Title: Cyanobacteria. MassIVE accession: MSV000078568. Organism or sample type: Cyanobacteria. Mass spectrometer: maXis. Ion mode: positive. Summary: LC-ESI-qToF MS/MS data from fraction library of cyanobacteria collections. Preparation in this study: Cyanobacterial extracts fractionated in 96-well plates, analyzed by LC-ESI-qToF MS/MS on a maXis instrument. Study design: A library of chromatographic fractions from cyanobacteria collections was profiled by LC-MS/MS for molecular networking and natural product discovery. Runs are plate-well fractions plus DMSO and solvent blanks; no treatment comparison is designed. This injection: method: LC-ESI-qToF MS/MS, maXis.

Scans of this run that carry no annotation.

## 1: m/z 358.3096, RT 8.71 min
weak (up to 15%): 97.0995	97.1191	122.0947	132.0907	133.1037	135.1134	149.1302	155.0466	158.0723	169.1051	173.1332	183.0309	185.1290	247.2386	247.2887	265.2620	266.2482	269.0549	281.2527	284.2881	288.9176	293.2639	295.1894	301.2112	315.2952	321.2994	328.2684	339.3036	340.2538	341.1722	341.3013	356.1629 | strong (over 15%): 105.0692	279.2170	355.2811	358.3092

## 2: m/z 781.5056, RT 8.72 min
weak (up to 15%): 143.0864	165.1051	177.0942	193.1179	229.2222	235.1327	253.0620	277.1589	283.2589	302.1509	331.1160	335.2237	356.1441	361.2024	365.2420	415.2697	471.3223	500.3421	505.2556	506.2985	512.3351	515.7781	551.2915	554.3228	647.4093	660.3204	702.3587	738.4130	747.4724	747.5377	750.5771	777.4479	778.2375	779.4550 | strong (over 15%): 469.2787	781.5031

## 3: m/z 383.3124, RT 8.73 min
weak (up to 15%): 115.0371	118.0818	123.1172	185.0802	204.1403	215.0627	223.1016	234.0901	240.2044	246.2257	251.1596	257.0701	263.1074	276.2419	295.0607	295.1957	301.2520	303.1134	307.1461	307.2198	308.2354	313.2017	314.2182	324.1561	324.2636	331.2065	335.3012	338.8858	341.1004	342.1692	348.2966	352.3229	364.3183	367.3484 | strong (over 15%): 381.2966	383.3110

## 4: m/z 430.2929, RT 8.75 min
weak (up to 15%): 121.1005	123.1128	137.0940	158.9678	185.0830	192.0932	215.1299	216.1850	226.9498	241.1894	247.1198	253.1063	279.0974	291.1479	301.1312	314.2747	318.1646	336.7423	356.1292	359.2609	365.3182	368.3142	370.3031	375.2755	381.3569	394.3222	399.2326	410.3559	412.2547	415.2545	427.2498	428.2502	428.3238	428.4182	428.7255 | strong (over 15%): 430.2902

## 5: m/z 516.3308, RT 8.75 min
weak (up to 15%): 95.0861	119.0505	146.0970	175.1187	202.1227	203.1218	205.1055	206.9309	226.9589	230.1151	248.1317	249.1293	265.2749	271.2434	279.1871	303.3110	315.1079	328.0810	344.1818	345.2946	348.1444	348.2150	364.2690	371.3494	379.2766	379.9203	411.2572	415.2829	429.2993	441.3738	443.3538	444.3224	456.3033	486.2636 | strong (over 15%): 193.1217	516.3290

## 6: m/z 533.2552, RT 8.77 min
weak (up to 15%): 241.1338	243.1778	433.1977	434.2427	435.2513	436.2528	447.2221	448.2235	461.2292	461.2668	462.2386	463.2805	464.2871	471.1735	471.2565	477.2363	478.2348	487.2410	489.2172	490.2353	492.2484	500.2295	501.2238	505.2637	506.2296	507.2740	508.2756	516.2487	517.2620	518.2261	519.2598	530.3973	530.8282	531.3860 | strong (over 15%): 515.2444	533.2516

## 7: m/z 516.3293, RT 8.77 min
weak (up to 15%): 129.9607	131.0907	140.0671	174.1324	176.0681	178.0968	185.1452	199.0595	205.1254	213.0361	220.1380	221.1173	248.1300	259.1292	279.1937	294.2020	333.2453	344.1704	344.1905	361.2743	363.2176	375.2061	404.2085	405.2173	405.8225	428.0951	430.3836	443.3354	456.2953	472.1263	485.8028	497.9322	514.3057	514.4050 | strong (over 15%): 202.1223	516.3309

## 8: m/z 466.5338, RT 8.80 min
weak (up to 15%): 109.1044	173.0781	178.9077	185.8879	188.1060	194.9225	239.1259	241.8698	295.1893	350.8753	387.1228	397.3551	398.3345	399.2498	416.2445	438.2224	445.3968	464.3016	464.3699 | strong (over 15%): 463.2953	466.5315

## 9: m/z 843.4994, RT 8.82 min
weak (up to 15%): 113.0604	127.0390	131.0428	184.0761	200.1673	200.9480	323.2500	333.2006	347.0977	382.3367	393.2832	437.2039	473.2554	497.4346	498.3043	521.2797	551.2828	557.2744	558.2269	587.4782	627.4310	674.4540	682.6453	690.3943	725.4256	771.4506	773.4585	789.3307	789.5178	808.6150 | strong (over 15%): 497.3090	807.5167	808.5220	809.5339	841.5615	843.5028

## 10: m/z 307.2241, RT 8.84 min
weak (up to 15%): 161.1094	166.1270	177.1047	195.2258	201.0807	202.1177	232.0209	243.2180	245.2148	259.2188	270.8696	284.2209	291.1816	305.2432 | strong (over 15%): 305.1561	307.2246

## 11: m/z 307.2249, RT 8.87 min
weak (up to 15%): 137.0566	144.0020	149.0271	191.9027	191.9551	202.8767	241.2016	277.1355	290.3569	291.0967	298.0925	304.7231	305.2453 | strong (over 15%): 305.1568	307.2252

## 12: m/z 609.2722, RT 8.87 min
weak (up to 15%): 131.0109	150.1029	162.1366	193.9899	198.0918	206.1041	221.0934	234.1508	263.1654	308.1618	316.1543	328.2260	363.2135	379.2220	435.2254	463.2081	478.2288	527.8481	534.2599	535.2246	546.2642	549.2453	564.3671	566.2883	575.3957	576.3877	606.5499 | strong (over 15%): 327.2268	477.2250	533.2543	536.2368	550.2562	551.2648	606.4044	607.2917	609.2717

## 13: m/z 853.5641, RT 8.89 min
weak (up to 15%): 157.0679	158.9617	183.0711	184.0824	201.0806	226.9617	228.1149	255.1144	262.1397	315.1501	324.1882	350.0446	379.2491	387.1266	397.2043	397.3193	494.5535	498.3049	504.3615	505.3045	505.3602	509.3794	591.2565	597.3230	598.3291	625.0752	637.2903	641.2910	675.9796	690.4570	700.7136	732.7502	763.7089	851.0663 | strong (over 15%): 497.3047	853.5649

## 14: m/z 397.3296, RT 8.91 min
weak (up to 15%): 175.1133	177.1074	195.1366	201.0441	209.1555	213.1756	249.1575	262.9299	267.1615	282.8972	287.0599	313.1583	319.0843	326.3025	327.2271	327.9403	336.7860	337.2903	356.2455	362.1827	364.7287	377.2675	388.4044	394.2105	395.1643	395.2151	395.2482	395.3574 | strong (over 15%): 397.3286

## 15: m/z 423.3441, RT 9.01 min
weak (up to 15%): 105.0700	123.1194	135.1158	137.1299	149.0563	157.0555	163.1520	187.0566	203.0413	207.0998	213.0478	216.9260	227.2002	235.1296	259.2446	280.1790	287.1679	288.9172	295.1928	295.7983	305.9649	323.1786	327.2883	331.0617	337.1734	347.2500	359.1854	405.2093	405.3477	420.2959	421.1683	421.2372	421.3214 | strong (over 15%): 423.3410

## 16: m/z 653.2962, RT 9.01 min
weak (up to 15%): 119.0874	129.9856	167.1033	238.0623	263.1494	277.0860	340.0776	346.1864	373.2656	385.2221	412.2547	432.2436	444.2594	477.2734	479.2431	492.2064	492.2373	493.2587	493.3330	495.3951	503.2330	503.2846	503.5749	504.2485	519.2734	528.3149	537.2560	549.2271	567.2485	607.3103	609.2738	651.2637	651.4499 | strong (over 15%): 565.2434	566.2427	653.2966

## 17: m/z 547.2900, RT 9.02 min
weak (up to 15%): 135.0442	136.0365	138.0909	148.0715	153.0547	160.0653	164.0353	177.0439	178.0490	214.1123	220.0974	247.2136	248.0901	249.1010	276.0798	279.1505	283.2388	285.0807	296.1682	301.1554	327.2271	344.9914	374.2044	376.2815	377.1438	403.1367	479.2887	481.2383	511.3075	519.3864	532.3207	540.3359	544.3910	545.5810 | strong (over 15%): 166.0873	547.2886

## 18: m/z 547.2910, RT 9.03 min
weak (up to 15%): 97.0661	114.0594	124.0553	126.0629	134.0583	135.0418	136.0457	137.0963	138.0903	139.0913	140.0624	157.0954	162.0885	208.1018	220.0974	224.2367	248.0914	249.0926	250.1008	251.0649	254.2506	262.0753	270.0745	279.1332	301.1250	372.1589	376.2855	448.4093	469.3152	507.1765	531.6779	545.2991	545.3660	545.4316 | strong (over 15%): 166.0859	547.2906

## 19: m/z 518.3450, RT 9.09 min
weak (up to 15%): 108.0807	136.1100	142.9378	165.0948	190.0435	206.0270	208.0574	220.0531	221.0656	233.0710	243.9449	253.0551	255.0699	264.1996	286.2512	294.0649	294.8337	327.2306	352.3195	353.0671	374.1426	428.1444	432.2186	456.1804	475.1711	498.4872	503.3156	515.4164	516.2705	516.3476 | strong (over 15%): 148.0377	222.0744	250.0693	276.0809	500.3385	518.3441

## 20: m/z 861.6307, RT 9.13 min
weak (up to 15%): 119.0830	120.9888	184.0689	190.9885	193.1261	226.9509	247.0633	256.1964	273.2562	323.0640	333.1579	359.1626	397.2122	423.2619	432.0572	435.3256	448.3038	449.2832	451.1527	452.2965	453.2848	453.3200	454.4518	486.1579	490.2696	495.9443	548.2524	552.3656	592.8160	625.3589	858.0189 | strong (over 15%): 434.3194	450.2949	451.2998	455.2706	859.5352

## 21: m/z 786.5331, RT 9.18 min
weak (up to 15%): 142.0479	206.1928	226.9561	269.1528	271.1285	280.0490	280.2655	313.2705	332.9619	334.2815	340.2864	342.2170	342.2796	354.1876	363.1947	369.2696	436.3288	441.2399	451.7956	528.3102	571.3675	580.3990	607.4524	612.5055	622.4918	648.8735	649.3349	668.6982	707.4047	740.2852	783.4813	784.3845	784.4402 | strong (over 15%): 610.5051	611.5134	786.5297

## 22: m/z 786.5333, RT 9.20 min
weak (up to 15%): 145.0453	147.1116	226.9513	259.1293	261.2224	275.2061	291.2023	294.9706	297.2550	316.1794	335.1191	353.0449	365.2574	427.3173	437.2608	460.3859	475.3797	515.9501	545.2976	550.4312	561.2231	564.4433	580.3850	581.3300	591.3781	608.9301	611.2603	646.8172	653.5108	679.4724	740.7894	753.4810	767.1455 | strong (over 15%): 610.5008	611.5016	786.5329

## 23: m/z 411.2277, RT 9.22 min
weak (up to 15%): 105.0699	107.0869	118.1055	120.0842	123.0465	151.0774	157.0828	157.1028	167.0080	171.0002	191.0133	197.2328	209.1929	254.0443	270.1266	273.9311	293.1139	295.2337	301.2001	322.2418	323.1856	329.1776	332.2939	334.2887	351.3153	352.1551	352.3198	352.7492	353.3329	369.2370	371.2556	371.9937	380.3094	389.2088	409.1878 | strong (over 15%): 411.2264

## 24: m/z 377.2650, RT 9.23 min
weak (up to 15%): 107.0828	121.1004	126.8305	140.9659	180.0970	236.9121	251.2099	269.1919	271.0662	281.2258	289.2160	298.2369	310.0479	315.2597	324.2886	331.2724	336.2529	341.0397	375.2491 | strong (over 15%): 377.2668

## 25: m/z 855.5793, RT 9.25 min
weak (up to 15%): 158.9592	167.0028	184.8825	193.9844	226.9515	227.0637	245.1400	247.2103	255.0858	281.1657	300.1509	313.2729	315.1536	329.3725	332.0654	339.2301	381.2609	381.3372	388.2199	409.1930	420.3367	455.2763	486.3949	493.5603	497.3082	498.3019	500.3151	584.2795	599.3455	611.3680	695.8488	786.3978	838.5425	849.4646	853.2392 | strong (over 15%): 855.5783

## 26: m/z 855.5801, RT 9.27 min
weak (up to 15%): 184.0728	204.1061	239.2368	247.2073	270.1823	312.1225	331.1196	345.1281	346.2382	349.1551	369.1893	380.9022	385.8903	399.1464	401.0931	402.2818	418.8839	455.2872	457.2905	459.2930	498.3217	503.9098	592.2493	599.3298	614.0580	633.4378	634.9414	639.3875	678.3104	710.2661	720.5507	757.1781	793.5526	821.4962 | strong (over 15%): 299.1003	855.5793

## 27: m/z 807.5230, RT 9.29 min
weak (up to 15%): 107.0849	132.9842	226.9551	235.1234	239.2367	242.9450	278.2234	291.2699	309.1653	313.2721	314.8467	333.1975	334.1988	351.2705	401.9465	415.1569	430.9142	441.3066	451.1992	453.2434	498.3539	499.2983	504.2537	509.4243	551.2811	552.2839	553.3133	556.7336	596.3683	742.5340	805.4387	805.4999	805.5409	805.9402 | strong (over 15%): 497.3077	807.5197

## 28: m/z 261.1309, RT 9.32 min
weak (up to 15%): 137.1080	259.2836 | strong (over 15%): 259.0743	261.1290

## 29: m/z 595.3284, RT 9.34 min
weak (up to 15%): 125.0660	153.1295	209.0261	288.9176	289.0462	296.1789	303.1689	308.2284	309.2041	354.0777	355.1533	373.2156	382.1969	409.2416	423.2908	432.6782	436.2126	481.2655	482.2561	484.2731	496.3170	507.2900	509.2563	510.2560	525.2918	527.2725	548.4251	549.2792	562.3882	567.3975	579.0862	579.4742	592.4072	593.4199 | strong (over 15%): 537.2482	595.3227

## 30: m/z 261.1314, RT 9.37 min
weak (up to 15%): 155.1408	189.9805	195.1033	259.0797	259.1118	259.1581 | strong (over 15%): 261.1306
